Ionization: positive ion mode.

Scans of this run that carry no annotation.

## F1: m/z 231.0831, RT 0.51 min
strong (>30%): 231.082
medium (5-30%): 82.069 194.116 214.108 184.074 194.098 83.046 185.045 201.077 84.045 109.066 157.088 160.060 127.039 169.081 95.049 153.061 162.058 140.074 81.038 153.082 187.083
weak (<5%): 145.063 144.082 155.058 167.104 215.090 139.040 213.051 149.061 183.095 229.047 180.051

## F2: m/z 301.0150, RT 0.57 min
strong (>30%): 221.059
medium (5-30%): 186.090 185.080 301.015 223.056 299.118 123.045 125.027 283.168
weak (<5%): 151.039 222.053 275.987 204.037 220.055 160.112 203.093 135.066 159.078 199.084 221.266 108.070 188.096 216.063 128.080 241.074 171.992 197.114 239.055 131.050 159.112 162.079 167.067 175.037 219.927 142.086 167.026

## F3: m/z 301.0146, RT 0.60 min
strong (>30%): 221.058 186.090
medium (5-30%): 223.056 301.017 185.083 219.046 222.065 299.066
weak (<5%): 179.118 204.034 170.069 299.150 206.028 202.106 220.052 199.068 187.094 206.062 134.075 155.109 160.022 149.016 115.033 124.122 183.105 196.170 86.097 158.057 182.095 184.129 281.190 176.064 210.082 125.997 184.073 205.136

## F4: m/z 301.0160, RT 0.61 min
strong (>30%): 221.057
medium (5-30%): 185.083 186.089 223.056 222.062 301.014 187.093 204.037 299.126
weak (<5%): 207.063 163.086 184.079 169.063 159.082 158.072 247.050 283.095 193.011 139.082 153.049 221.017 109.052 115.074 202.070 202.104 204.113 233.078 241.102 284.143 108.068 235.080 164.115 168.053 266.151 299.197 127.075

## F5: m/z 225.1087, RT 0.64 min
strong (>30%): 225.108
medium (5-30%): 149.080 197.089 123.973 94.040 139.073 208.058
weak (<5%): 153.088 192.019 202.055 137.066 141.114 186.076 188.924 207.988 209.037 141.087 163.023 181.143 109.062 164.103 136.074 169.058 135.042 163.096 180.071 190.048 191.027 209.113 132.083 146.056 207.074 183.035 185.065 124.040 180.099

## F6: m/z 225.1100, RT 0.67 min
strong (>30%): 225.109
medium (5-30%): 206.077 180.065
weak (<5%): 124.095 139.076 132.077 184.969 188.072 195.075 164.106 136.036 200.980 207.064 192.065 181.144 189.072 191.074 189.092 193.035 143.076 148.112 208.143 209.102 215.040 93.068 178.062 137.099 175.058 208.058 121.094 157.081 159.075 178.092 209.080 136.078 183.051

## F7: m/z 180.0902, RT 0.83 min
strong (>30%): 171.085 180.089
medium (5-30%): 175.027 159.035 143.110 168.063 123.035 129.027 149.075 145.015 170.071 149.053 107.094 105.034 144.060 144.107 163.072
weak (<5%): 151.065 108.995 84.960 160.992 149.025

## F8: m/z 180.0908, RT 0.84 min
strong (>30%): 180.089 171.085
medium (5-30%): 118.048 125.095 144.062 143.104 173.053 162.103
weak (<5%): 127.054 151.065 123.044 147.001 125.075 167.084 149.061 97.106 107.087 141.023 162.077 161.054 127.020 93.068 137.078 169.189

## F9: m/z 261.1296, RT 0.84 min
strong (>30%): 261.130 180.091
medium (5-30%): 171.086 199.064
weak (<5%): 217.072 169.089 125.095 187.077 143.107 175.973 107.086 135.051 207.138 227.074 227.127 151.071 226.156 121.055 169.010 242.070 127.048 200.242 151.038 207.101 181.086 235.085 190.071 193.046 190.954 224.124 237.075 126.101 151.000 202.124 244.153 174.968

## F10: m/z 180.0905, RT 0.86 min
strong (>30%): 171.085 180.090
medium (5-30%): 162.082 143.114 127.005 151.073 107.086
weak (<5%): 127.051 135.062 162.053 145.108 111.054 143.090 151.120 129.049 135.095 157.995 145.069 167.087 118.043 121.103 122.059 120.049 125.100 147.046 177.037 137.012 175.025

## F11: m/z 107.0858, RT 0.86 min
strong (>30%): 107.087
medium (5-30%): 91.053 79.054 97.013

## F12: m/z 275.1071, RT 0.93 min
strong (>30%): 275.110
medium (5-30%): 217.110 197.114 192.086 151.116 267.126 111.079 239.156 99.045 158.117 259.108 76.042 96.053 200.074 92.058 170.127 175.065 219.871 247.088 133.095 143.102 257.207 247.143 115.085 177.083 203.068 262.067 124.076 256.158

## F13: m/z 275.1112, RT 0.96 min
strong (>30%): 275.110
medium (5-30%): 217.105 107.089 272.919 191.022 241.111 201.094 273.018 215.077 95.084 157.053 216.098 151.115 166.083 116.987 167.110 202.906 273.046 182.118 248.895 223.138 153.091 187.078 194.087 209.090 231.026 235.058 114.994

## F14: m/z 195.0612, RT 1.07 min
strong (>30%): 195.062
medium (5-30%): 135.043 135.079 152.078 177.094 177.077 164.058 127.050 166.981 161.011 178.980 187.002 183.085
weak (<5%): 113.082 131.083 160.990 189.008 190.958 137.096

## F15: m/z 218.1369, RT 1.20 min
strong (>30%): 183.102
medium (5-30%): 184.109 141.088 99.046 155.108 81.071 101.058 167.105 123.079 153.095 128.983 165.095 146.035 179.038 181.078 95.011 119.092 128.142 121.094 191.118 85.062 198.082 171.032 189.090
weak (<5%): 125.097 201.077 139.072 163.067 100.039 157.084 199.046 177.097 161.027

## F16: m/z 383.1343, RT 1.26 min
strong (>30%): 223.094 225.108 383.130 183.101
medium (5-30%): 224.092 223.060 221.079 139.051 301.123 202.068 184.119 349.237 127.038 130.085 181.084 227.092 346.986 175.086 203.093 265.139 195.096 362.254 305.081 344.658 381.163 166.090 201.114 229.107 249.140 368.276 203.046 368.105 112.070 339.125 139.007 174.022

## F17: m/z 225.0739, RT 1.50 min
strong (>30%): 183.032 207.097 223.095 207.137 149.095 139.076 166.077 157.987 185.061 174.025 180.056 218.858 81.075 172.954 143.103 151.031 179.107 109.062 128.063 142.095 176.980 189.123
medium (5-30%): 197.011 122.095 209.098 141.067

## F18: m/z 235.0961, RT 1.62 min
strong (>30%): 235.093
medium (5-30%): 199.098 157.077 186.943 99.047 216.108 128.029 154.038 201.084 95.084 217.108 219.040 119.084 139.040 76.040 153.087 175.155 199.137 181.123 200.035 201.106 136.054 200.102

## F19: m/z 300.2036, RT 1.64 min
strong (>30%): 283.175 137.061 133.087 89.061
medium (5-30%): 284.181 99.044 267.159 267.128 177.115 258.988 265.145 186.101 239.115 206.061 236.155 145.098 275.029 130.082 183.107 221.061 291.993 134.092 127.030 177.054 189.106
weak (<5%): 138.986 238.144 213.116 217.065 154.940 219.059 281.134 165.021 259.074 152.058 271.013

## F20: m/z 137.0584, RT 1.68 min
strong (>30%): 137.058
medium (5-30%): 122.034 108.047 112.048

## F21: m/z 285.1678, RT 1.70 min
strong (>30%): 285.171
medium (5-30%): 89.060 267.161 155.074 283.176 268.161 283.155 133.088 114.054 267.123 161.096 226.091 201.041 260.018 201.091 249.081 137.059 159.072 217.060 101.056 151.045 169.081 189.039 190.960 224.999 225.099 233.111 249.185 119.088 135.044 230.073 242.001 242.109
weak (<5%): 123.045 123.087 164.107

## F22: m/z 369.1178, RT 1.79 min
strong (>30%): 369.117
medium (5-30%): 227.064 137.054 183.101 145.062 169.056 181.047 199.051 86.065 333.086 367.205 167.085 331.046 185.043 288.926 325.099 330.000 349.156 364.150 83.046 89.058 176.033 250.081 277.057 353.941 195.104 155.091 163.017 167.066 246.020 289.974 292.959 309.139 216.089 199.096 207.984

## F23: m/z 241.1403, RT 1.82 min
strong (>30%): 241.143
medium (5-30%): 225.155 237.032 167.107 135.076 167.066 207.137 176.079 223.128 193.111 97.102 135.039 205.096 193.137 154.063 175.113 183.113 105.072 115.071 178.097 204.106 129.070 153.052 161.086 227.042 163.039 141.053
weak (<5%): 224.105 125.100 149.095 179.107

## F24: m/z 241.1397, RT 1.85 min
strong (>30%): 241.139
medium (5-30%): 205.091 149.106 205.121 163.080 199.029 204.053 97.101 163.116 135.082 181.103 137.036 167.027 195.107 199.166 156.061 178.119 129.063 223.137 179.112 79.053 165.067 187.068
weak (<5%): 126.054 158.995 175.031 222.069 153.089 165.097 231.032

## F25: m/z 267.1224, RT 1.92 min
strong (>30%): 267.122
medium (5-30%): 209.114 251.127 243.058 235.124 141.993 215.155 199.068 186.093 151.109 161.089 221.171 81.069 180.071 200.077 149.099 185.083 197.046 222.080 217.113 249.155 155.080 170.060 121.101 259.063 128.988 245.082 159.032 223.130 251.098 99.044 160.031 235.063 135.081 135.118 207.107

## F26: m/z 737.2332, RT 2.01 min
strong (>30%): 498.151 498.653 185.078
medium (5-30%): 499.154 517.131 502.161 268.073 501.154 295.056 535.131 499.659 518.131
weak (<5%): 283.055 197.080 445.100 170.990 186.088 500.140 191.027 205.061 498.083 232.045 536.141 502.457 221.077 500.654 133.047 726.923 198.049 373.089 403.098 447.109 453.095 361.100 379.137 498.738

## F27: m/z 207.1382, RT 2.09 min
strong (>30%): 207.136 189.125
medium (5-30%): 123.080 123.119 147.121 149.097 150.071 85.027 145.102 189.099 196.065 152.058 166.128 113.987 129.139 170.107 185.105 158.040 105.068 123.043 146.102 151.078 167.106 182.996 149.123 161.095 174.151 156.137 85.065 135.116 141.081 121.102 161.142 181.050 124.985 125.094

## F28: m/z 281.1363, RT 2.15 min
strong (>30%): 281.136
medium (5-30%): 100.083 265.139 81.072 220.104 87.082
weak (<5%): 241.017 265.203 248.116 262.145 225.086 155.105 121.030 161.094 211.074 123.080 125.988 140.109 170.070 179.129 251.064 259.040 120.047 124.039 174.098 205.065 208.121 112.084 126.100 139.039 204.136 222.070 245.121 111.082 133.100 157.084

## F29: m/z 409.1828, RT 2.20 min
strong (>30%): 409.183
medium (5-30%): 407.187 162.138
weak (<5%): 276.139 327.082 194.052 223.095 197.115 271.097 211.102 322.084 172.056 297.039 389.125 156.010 265.161 325.131 93.034 339.179 136.061 325.656 406.684 163.110 265.025 273.123 281.092 328.005 208.093 223.154 237.131 251.146 271.056 347.082 151.038 195.110 235.106

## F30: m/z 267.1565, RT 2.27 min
strong (>30%): 267.158
medium (5-30%): 209.115 249.113 250.152 107.085 251.089 161.090
weak (<5%): 248.096 189.129 173.071 223.061 223.098 235.129 167.072 202.095 233.155 186.090 189.052 226.113 175.075 232.141 251.140 251.182 83.050 167.105 170.108 213.115 167.036 177.130 203.018 249.035 111.044 159.112 176.112 97.056 111.084

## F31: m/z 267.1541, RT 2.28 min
strong (>30%): 267.158
medium (5-30%): 167.108 255.084 151.079 251.165 173.093 99.042 161.099 265.265 127.079 265.139 231.043
weak (<5%): 147.083 97.069 147.114 158.095 179.067 95.050 182.106 119.086 145.107 161.135 173.126 113.060 143.092 171.117 194.126 252.168 126.094 165.094 249.048 196.057 204.077 207.032 238.104 83.084

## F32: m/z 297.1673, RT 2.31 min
strong (>30%): 297.166
medium (5-30%): 107.086 127.110 137.096 83.047 157.098 279.086 147.081 153.053 85.040 101.062 167.105 251.127 177.037 139.075 150.135 166.052 175.064 183.100 135.079 141.091 182.996 220.090 174.097 97.067
weak (<5%): 280.079 155.055 194.032 203.064 223.093 152.069 173.064 181.107 197.101 211.095 259.133

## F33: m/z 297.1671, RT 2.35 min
strong (>30%): 297.168
medium (5-30%): 181.047
weak (<5%): 295.147 231.105 163.082 165.038 173.093 131.049 139.045 143.061 201.069 199.108 295.112 112.992 152.078 113.018 141.055 143.087 187.113 192.085 281.152 155.105 95.047 109.055 125.058 190.090 131.085 179.071 149.057 155.069 237.129 145.099 151.041 295.093 164.042 207.076

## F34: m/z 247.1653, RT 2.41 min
strong (>30%): 247.165
medium (5-30%): 213.108 85.040 229.105 83.087 147.119 175.104 211.135 115.045 117.065 154.118 171.100 126.129 167.107 231.116 237.092 229.005 105.049 230.177 183.113 198.072 245.108 122.103 235.798 121.102 139.110 137.094 141.124 203.064 141.088 157.084 173.099 216.144
weak (<5%): 127.073 139.072 189.095

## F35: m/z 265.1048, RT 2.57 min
strong (>30%): 249.111 265.106
medium (5-30%): 205.090 170.064 121.104 129.064 205.119 128.063 141.069 209.116 161.059 187.076 237.104 146.062 216.085 234.085 249.174 115.057
weak (<5%): 169.076 203.059 207.035 202.087 229.119 159.032 245.051 115.078 175.095 152.023 187.096 245.141 99.041 131.087 144.056 106.071 147.081 171.078

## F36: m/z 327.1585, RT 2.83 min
strong (>30%): 137.059 133.064 163.076
medium (5-30%): 325.200 325.162 295.135 151.076 263.106 153.090 203.107 291.194 95.050 127.110 138.063 225.110 137.027 307.148 122.036 107.054 237.151 307.195 311.180 159.088 183.063 133.099 145.065 173.131 188.082 205.122 209.150 155.111 181.118 199.085 185.054 135.076 147.117

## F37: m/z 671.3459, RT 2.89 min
strong (>30%): 671.346
medium (5-30%): 613.337
weak (<5%): 614.340 367.225 309.162 341.171 397.178 481.207 615.333 313.081 369.220 569.317 224.103 381.178 153.091 388.169 485.244 307.145 320.110 365.153 611.014 465.210 650.375 337.180 351.207 368.214 373.101 483.180 669.327 342.184 380.177 279.043 312.067 371.060 657.333 195.071

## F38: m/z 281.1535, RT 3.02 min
strong (>30%): 107.049 133.064 187.113 281.150 147.081 268.097 151.075
medium (5-30%): 108.053 161.099 245.156 279.131 263.134 264.171 179.105 217.121 199.078 121.068 143.109 188.114 177.131 185.045 265.187 124.038 189.134 261.150 203.144 167.069 99.042 117.092 193.128 250.151 84.939 165.124 181.115 207.033 221.093

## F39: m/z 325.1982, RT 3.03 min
strong (>30%): 325.198
medium (5-30%): 107.086 133.102 323.159 149.101 323.183 289.182 167.070 307.191 153.092 199.084
weak (<5%): 187.110 109.066 125.060 137.056 289.145 99.049 107.050 181.042 111.043 140.066 179.110 203.136 171.061 309.170 109.098 164.046 165.104 271.119 125.097 177.133 225.095 111.079 145.047 271.169 131.082

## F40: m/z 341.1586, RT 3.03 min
strong (>30%): 170.057 169.048 341.156 339.217 339.179
medium (5-30%): 181.051 155.033 127.038 163.112 167.068 181.080 163.075 183.098 323.150 310.092 176.144 209.080 289.178 305.154 149.053 188.079 289.148 307.160 155.109 141.058 193.115 239.142 323.180 107.053 129.095 258.116 109.063 124.078 153.098 182.079 217.136
